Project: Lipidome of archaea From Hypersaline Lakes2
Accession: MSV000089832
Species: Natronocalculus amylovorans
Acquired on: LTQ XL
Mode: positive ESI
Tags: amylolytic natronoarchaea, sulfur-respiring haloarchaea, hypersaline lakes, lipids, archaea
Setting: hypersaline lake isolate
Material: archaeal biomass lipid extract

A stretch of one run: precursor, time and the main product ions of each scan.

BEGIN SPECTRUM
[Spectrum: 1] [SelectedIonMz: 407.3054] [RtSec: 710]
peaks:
360.199 <100>
361.188 <26>
END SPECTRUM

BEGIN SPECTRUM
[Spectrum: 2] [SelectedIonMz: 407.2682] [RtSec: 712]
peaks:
360.141 <100>
361.202 <27>
END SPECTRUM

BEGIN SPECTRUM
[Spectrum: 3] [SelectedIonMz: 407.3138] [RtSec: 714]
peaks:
360.230 <100>
361.164 <23>
END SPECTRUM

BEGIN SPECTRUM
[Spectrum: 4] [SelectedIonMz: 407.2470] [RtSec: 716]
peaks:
360.129 <100>
361.228 <26>
END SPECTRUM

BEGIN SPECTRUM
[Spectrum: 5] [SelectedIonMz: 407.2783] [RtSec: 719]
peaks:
360.188 <100>
361.171 <24>
END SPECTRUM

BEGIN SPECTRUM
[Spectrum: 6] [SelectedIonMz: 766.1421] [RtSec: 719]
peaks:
336.094 <9>
337.166 <5>
338.257 <45>
368.257 <5>
379.163 <4>
381.230 <8>
382.034 <17>
383.326 <13>
384.181 <100>
406.165 <18>
407.176 <9>
664.205 <4>
728.838 <6>
746.489 <9>
747.336 <8>
748.200 <7>
749.309 <13>
763.638 <7>
764.457 <10>
END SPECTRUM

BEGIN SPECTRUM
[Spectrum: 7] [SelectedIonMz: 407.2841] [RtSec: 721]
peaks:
360.159 <100>
361.138 <25>
END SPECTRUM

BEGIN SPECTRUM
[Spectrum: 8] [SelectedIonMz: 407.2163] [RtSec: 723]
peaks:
360.196 <100>
361.203 <26>
END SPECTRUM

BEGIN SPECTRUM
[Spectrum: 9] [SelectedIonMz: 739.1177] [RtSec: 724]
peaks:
310.273 <33>
338.276 <53>
355.947 <71>
373.046 <5>
384.185 <100>
467.164 <6>
561.099 <6>
569.155 <4>
578.969 <7>
664.286 <5>
681.125 <5>
703.256 <6>
704.298 <5>
719.329 <6>
720.269 <13>
721.259 <25>
722.186 <10>
737.279 <18>
END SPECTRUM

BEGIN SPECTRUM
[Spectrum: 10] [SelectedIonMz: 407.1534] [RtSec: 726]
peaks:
360.148 <100>
361.204 <24>
END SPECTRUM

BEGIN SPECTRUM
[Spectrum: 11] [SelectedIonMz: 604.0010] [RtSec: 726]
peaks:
177.082 <10>
206.988 <35>
262.956 <58>
264.029 <8>
428.150 <5>
474.853 <100>
475.936 <27>
530.246 <11>
530.861 <67>
531.920 <18>
585.157 <7>
586.102 <5>
586.945 <13>
602.312 <6>
END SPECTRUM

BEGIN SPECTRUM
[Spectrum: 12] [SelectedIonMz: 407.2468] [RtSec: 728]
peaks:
360.163 <100>
361.147 <22>
END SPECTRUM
